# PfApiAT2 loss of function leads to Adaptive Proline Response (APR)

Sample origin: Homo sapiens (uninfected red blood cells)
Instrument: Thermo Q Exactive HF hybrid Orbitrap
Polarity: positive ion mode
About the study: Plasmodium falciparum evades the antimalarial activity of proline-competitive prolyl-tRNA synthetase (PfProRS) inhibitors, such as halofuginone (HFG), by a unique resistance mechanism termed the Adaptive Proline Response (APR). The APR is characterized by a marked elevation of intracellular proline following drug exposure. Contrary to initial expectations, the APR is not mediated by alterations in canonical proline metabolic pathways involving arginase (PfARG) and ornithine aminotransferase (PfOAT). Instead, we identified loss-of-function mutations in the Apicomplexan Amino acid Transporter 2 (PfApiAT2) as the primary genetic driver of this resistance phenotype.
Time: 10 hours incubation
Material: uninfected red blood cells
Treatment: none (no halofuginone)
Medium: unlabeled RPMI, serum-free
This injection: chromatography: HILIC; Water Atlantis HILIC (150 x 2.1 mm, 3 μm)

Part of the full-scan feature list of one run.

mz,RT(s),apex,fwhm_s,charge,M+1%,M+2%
209.081,124,3.7e5,2,-,-,-
516.389,124,3.6e5,2,-,-,-
280.263,124,3.6e5,2,-,-,-
507.329,124,3.6e5,2,-,-,-
568.477,124,3.5e5,2,-,-,-
279.093,124,3.5e5,2,-,-,-
272.221,124,3.5e5,2,-,-,-
151.112,124,3.5e5,8,-,-,-
313.118,124,3.5e5,2,-,-,-
169.122,124,3.4e5,4,-,-,-
155.046,124,3.3e5,1,-,-,-
242.175,124,3.2e5,2,-,-,-
420.331,124,3.1e5,3,-,-,-
119.086,124,3.1e5,5,-,-,-
183.138,124,3.1e5,3,-,-,-
151.148,124,3.0e5,2,-,-,-
319.128,124,2.9e5,2,-,-,-
186.149,124,2.9e5,3,-,-,-
482.191,124,2.9e5,2,-,-,-
127.075,124,2.9e5,11,-,-,-
298.273,124,2.9e5,2,-,-,-
373.139,124,2.8e5,2,-,-,-
560.414,124,2.8e5,1,-,-,-
386.326,124,2.7e5,2,-,-,-
437.373,124,2.7e5,2,-,-,-
249.148,124,2.6e5,3,-,-,-
496.420,124,2.6e5,2,-,-,-
440.358,124,2.5e5,1,-,-,-
420.191,124,2.5e5,3,-,-,-
149.096,124,2.5e5,5,-,-,-
396.331,124,2.5e5,2,-,-,-
466.197,124,2.5e5,2,-,-,-
125.060,124,2.4e5,11,-,-,-
235.190,124,2.4e5,2,-,-,-
351.237,124,2.4e5,2,-,-,-
147.117,124,2.4e5,3,-,-,-
167.070,124,2.4e5,4,-,-,-
195.101,124,2.3e5,6,-,-,-
335.279,124,2.3e5,2,-,-,-
364.284,124,2.3e5,2,-,-,-
310.222,124,2.3e5,2,-,-,-
215.164,124,2.3e5,2,-,-,-
81.070,124,2.3e5,3,-,-,-
201.112,124,2.3e5,7,-,-,-
283.107,124,2.3e5,2,-,-,-
405.128,124,2.3e5,2,-,-,-
217.162,124,2.3e5,1,-,-,-
407.181,124,2.2e5,2,-,-,-
195.088,124,2.2e5,3,-,-,-
584.358,124,2.2e5,1,-,-,-
241.143,124,2.2e5,12,-,-,-
321.263,124,2.1e5,1,-,-,-
151.075,124,2.1e5,7,-,-,-
180.174,124,2.1e5,2,-,-,-
243.159,124,2.1e5,3,-,-,-
165.127,124,2.1e5,4,-,-,-
283.144,124,2.0e5,2,-,-,-
407.144,124,2.0e5,2,-,-,-
424.363,124,1.3e6,2,1,21,-
149.931,124,1.3e6,2,-,-,-
147.931,124,1.3e6,2,-,-,-
188.957,124,1.2e6,2,-,-,-
212.164,124,1.1e6,2,-,-,-
397.382,124,1.0e6,2,1,32,-
700.571,124,1.0e6,2,1,51,-
468.389,124,7.7e5,2,1,27,-
682.560,124,6.4e5,2,1,41,49
328.320,124,6.0e5,2,-,-,-
198.149,124,5.1e5,2,-,-,-
482.405,124,4.2e5,2,-,-,-
230.102,124,4.1e5,4,-,-,-
107.070,124,3.9e5,4,-,-,-
512.415,124,3.9e5,2,-,-,-
480.425,124,3.7e5,2,-,-,-
360.060,124,3.5e5,2,-,-,-
698.555,124,3.3e5,2,-,-,-
133.101,124,3.0e5,3,-,-,-
89.060,124,2.8e5,6,-,-,-
526.431,124,2.5e5,1,-,-,-
231.122,124,2.5e5,2,-,-,-
395.366,124,2.4e5,2,-,-,-
271.096,124,2.1e5,2,-,-,-
464.358,124,2.0e5,2,-,-,-
329.232,124,2.0e5,2,-,-,-
216.159,124,2.0e5,2,-,-,-
242.211,124,1.7e6,2,1,12,-
216.196,124,1.1e6,3,-,-,-
167.106,124,5.9e5,8,-,-,-
300.289,124,5.4e5,2,-,-,-
441.321,124,5.3e5,2,-,-,-
576.410,124,4.9e5,2,1,35,-
253.179,124,3.9e5,3,-,-,-
106.086,124,3.8e5,2,-,-,-
347.242,124,3.4e5,2,-,-,-
355.330,124,3.1e5,2,-,-,-
463.302,124,3.1e5,2,-,-,-
227.211,124,2.9e5,2,-,-,-
135.117,124,2.8e5,3,-,-,-
285.169,124,2.5e5,4,-,-,-
612.503,124,2.4e5,1,-,-,-
